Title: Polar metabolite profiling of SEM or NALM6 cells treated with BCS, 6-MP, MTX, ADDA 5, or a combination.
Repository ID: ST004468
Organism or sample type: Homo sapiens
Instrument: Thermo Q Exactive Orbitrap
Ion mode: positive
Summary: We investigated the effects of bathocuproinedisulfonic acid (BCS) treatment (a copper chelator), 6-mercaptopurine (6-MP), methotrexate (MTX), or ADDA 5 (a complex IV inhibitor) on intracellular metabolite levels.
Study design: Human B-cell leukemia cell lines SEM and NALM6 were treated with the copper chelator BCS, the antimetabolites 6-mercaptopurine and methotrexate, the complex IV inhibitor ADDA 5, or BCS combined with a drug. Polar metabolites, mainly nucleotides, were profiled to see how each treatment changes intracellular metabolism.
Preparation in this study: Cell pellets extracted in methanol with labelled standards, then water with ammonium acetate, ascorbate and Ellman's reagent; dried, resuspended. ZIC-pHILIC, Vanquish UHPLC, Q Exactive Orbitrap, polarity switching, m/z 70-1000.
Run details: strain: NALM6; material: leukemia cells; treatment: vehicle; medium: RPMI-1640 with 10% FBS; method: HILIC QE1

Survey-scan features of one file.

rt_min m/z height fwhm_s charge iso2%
7.98 191.040 1.5e5 10 - -
7.98 198.149 1.3e5 19 - -
7.98 388.087 9.5e4 15 - -
7.98 234.148 8.8e4 14 - -
7.98 214.180 8.1e4 21 - -
7.98 170.081 7.3e4 13 - -
8.03 413.021 2.0e5 30 - -
8.03 147.095 1.6e5 26 - -
8.03 122.071 8.7e4 14 - -
8.03 190.107 7.4e4 11 - -
8.06 254.107 2.9e5 34 - -
8.06 169.986 2.9e5 13 - -
8.06 151.047 2.7e5 11 - -
8.06 387.103 2.4e5 32 - -
8.06 290.240 1.3e5 18 - -
8.06 172.133 1.3e5 26 - -
8.06 293.145 9.9e4 6 - -
8.06 452.247 7.3e4 6 - -
8.09 105.110 3.6e5 29 - -
8.09 237.163 1.1e5 24 - -
8.09 95.060 1.1e5 31 - -
8.11 147.124 4.1e5 13 - -
8.11 108.011 2.9e5 8 - -
8.11 130.089 2.2e5 19 - -
8.11 398.033 2.0e5 10 - -
8.11 143.048 1.7e5 11 - -
8.11 153.029 1.6e5 10 - -
8.11 174.127 1.5e5 40 - -
8.11 163.071 1.5e5 21 - -
8.11 151.086 1.0e5 18 - -
8.11 135.055 9.3e4 14 - -
8.11 243.061 9.3e4 18 - -
8.11 157.133 8.0e4 16 - -
8.14 201.050 6.3e5 22 - -
8.14 219.061 5.7e5 18 - -
8.14 131.047 4.1e5 16 - -
8.14 167.048 3.5e5 16 - -
8.14 183.040 3.4e5 18 - -
8.14 473.119 2.4e5 8 - -
8.14 523.047 2.1e5 10 - -
8.14 143.056 1.9e5 10 - -
8.14 124.051 1.9e5 18 - -
8.14 351.103 1.5e5 18 - -
8.14 145.060 1.4e5 27 - -
8.14 80.049 1.2e5 18 - -
8.14 228.232 1.2e5 27 - -
8.14 150.127 1.1e5 31 - -
8.14 152.070 9.8e4 14 - -
8.14 433.330 9.0e4 13 - -
8.17 148.003 5.6e5 18 - -
8.17 147.028 3.4e5 16 - -
8.17 130.010 1.9e5 27 - -
8.17 344.097 1.4e5 39 - -
8.17 222.060 1.4e5 26 - -
8.17 789.617 1.2e5 27 - -
8.17 261.107 1.2e5 14 - -
8.17 233.085 1.0e5 19 - -
8.19 351.055 7.5e5 14 - -
8.19 202.071 6.8e5 18 - -
8.19 389.011 3.0e5 10 - -
8.19 370.097 3.0e5 13 - -
8.19 384.077 2.1e5 10 - -
8.19 419.112 1.4e5 14 - -
8.19 350.071 1.3e5 13 - -
8.19 100.039 1.3e5 85 - -
8.19 200.184 1.2e5 40 - -
8.22 206.065 6.2e5 18 - -
8.22 166.071 5.9e5 14 - -
8.22 220.081 5.5e5 16 - -
8.22 394.078 4.1e5 13 - -
8.22 190.071 3.4e5 13 - -
8.22 339.103 2.7e5 34 - -
8.22 386.092 2.5e5 14 - -
8.22 147.065 2.5e5 13 - -
8.22 259.092 2.5e5 16 - -
8.22 334.076 2.2e5 16 - -
8.22 265.102 2.0e5 18 - -
8.22 152.034 2.0e5 19 - -
8.22 147.091 2.0e5 11 - -
8.22 365.082 1.9e5 11 - -
8.22 251.185 1.6e5 42 - -
8.22 352.087 1.6e5 19 - -
8.22 231.061 1.5e5 29 - -
8.22 74.023 1.4e5 19 - -
8.22 403.118 1.4e5 21 - -
8.22 274.055 1.3e5 22 - -
8.22 335.108 1.2e5 16 - -
8.22 190.034 1.2e5 10 - -
8.22 125.093 1.1e5 6 - -
8.22 301.114 1.1e5 10 - -
8.22 283.078 1.1e5 35 - -
8.22 310.076 1.1e5 11 - -
8.22 348.092 1.0e5 16 - -
8.22 360.092 1.0e5 13 - -
8.22 244.165 9.8e4 16 - -
8.22 111.007 9.4e4 16 - -
8.22 172.141 9.4e4 26 - -
8.22 342.102 9.3e4 10 - -
8.22 393.082 8.9e4 10 - -
8.22 194.044 8.7e4 31 - -
